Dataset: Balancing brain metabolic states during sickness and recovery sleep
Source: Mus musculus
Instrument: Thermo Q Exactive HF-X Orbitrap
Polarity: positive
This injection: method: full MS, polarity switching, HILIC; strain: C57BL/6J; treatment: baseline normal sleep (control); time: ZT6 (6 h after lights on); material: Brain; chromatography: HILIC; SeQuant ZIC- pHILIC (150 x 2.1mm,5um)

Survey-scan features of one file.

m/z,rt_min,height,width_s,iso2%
415.143,2.08,1.5e5,22,-
418.220,2.08,1.4e5,17,-
108.044,2.08,1.3e5,49,-
194.166,2.08,1.3e5,16,-
253.252,2.08,1.3e5,11,-
103.054,2.08,1.2e5,16,-
519.185,2.08,1.2e5,10,-
742.636,2.10,4.4e5,11,-
327.328,2.10,2.6e5,12,-
398.274,2.10,2.2e5,21,-
473.300,2.10,2.0e5,11,-
356.279,2.10,1.9e5,10,-
490.401,2.10,1.7e5,27,-
128.071,2.10,1.4e5,34,-
250.180,2.10,1.3e5,17,-
214.180,2.10,1.3e5,6,-
81.329,2.10,1.2e5,11,-
539.550,2.12,9.6e5,11,-
739.605,2.12,4.0e5,17,-
415.195,2.12,2.6e5,11,-
281.247,2.12,2.2e5,25,-
479.319,2.12,2.1e5,18,-
240.232,2.12,2.1e5,13,-
137.132,2.12,1.7e5,25,-
415.279,2.12,1.6e5,13,-
455.294,2.12,1.5e5,16,-
312.253,2.12,1.5e5,13,-
104.052,2.12,1.3e5,4,-
71.073,2.13,2.1e6,15,-
284.304,2.13,1.7e6,8,-
284.254,2.13,1.3e6,9,-
242.248,2.13,2.1e5,21,-
83.049,2.13,1.8e5,13,-
298.293,2.13,1.7e5,17,-
137.096,2.13,1.6e5,36,-
270.243,2.13,1.6e5,13,-
349.314,2.13,1.3e5,8,-
135.117,2.13,1.3e5,12,-
502.279,2.13,1.2e5,10,-
284.310,2.15,2.3e5,21,-
117.070,2.15,2.2e5,12,-
306.276,2.15,1.9e5,8,-
239.128,2.15,1.8e5,57,-
442.211,2.15,1.6e5,13,-
147.065,2.15,1.6e5,11,-
285.278,2.15,1.6e5,7,-
401.341,2.15,1.6e5,12,-
160.133,2.15,1.3e5,31,-
193.158,2.15,1.2e5,11,-
105.070,2.17,3.5e5,27,-
87.044,2.17,1.7e5,48,-
230.211,2.17,1.7e5,16,-
237.196,2.17,1.5e5,9,-
223.063,2.17,1.5e5,29,-
203.183,2.19,7.0e5,6,-
391.960,2.21,1.3e5,11,-
280.264,2.21,1.2e5,17,-
136.062,2.25,2.2e5,36,-
119.089,2.25,2.0e5,4,-
181.020,2.25,1.5e5,17,-
290.232,2.27,1.2e5,19,-
392.287,2.28,1.6e5,28,-
284.335,2.30,2.2e5,11,-
217.082,2.30,1.7e5,45,-
116.143,2.30,1.4e5,39,-
183.030,2.32,2.4e5,13,-
251.128,2.32,1.4e5,29,-
135.102,2.36,2.7e6,7,-
210.149,2.36,2.6e5,35,-
202.205,2.36,1.9e5,7,-
220.110,2.36,1.2e5,24,-
135.102,2.47,2.6e6,7,-
85.076,2.47,1.8e6,4,-
126.103,2.51,1.2e6,4,-
87.092,2.51,7.5e5,4,-
111.092,2.51,6.7e5,4,-
202.174,2.51,4.7e5,13,-
138.103,2.51,3.4e5,4,-
202.189,2.51,1.4e5,12,-
572.488,2.55,4.0e5,48,-
218.110,2.55,3.0e5,70,-
664.456,2.55,2.6e5,47,-
104.107,2.56,1.7e6,38,-
114.066,2.56,1.6e6,140,-
327.252,2.56,1.6e6,57,-
144.982,2.56,1.4e6,40,-
241.154,2.56,5.9e5,429,-
518.431,2.56,1.8e5,36,-
219.195,2.56,1.3e5,25,-
356.279,2.56,1.3e5,11,-
195.138,2.56,1.3e5,8,-
384.318,2.56,1.2e5,36,-
186.112,2.56,1.2e5,31,-
152.128,2.58,1.8e6,101,-
195.123,2.58,8.7e5,42,-
185.154,2.58,2.3e5,62,-
136.105,2.58,1.9e5,61,-
181.122,2.58,1.4e5,31,-
489.397,2.60,5.1e5,92,-
111.080,2.60,2.3e5,24,-
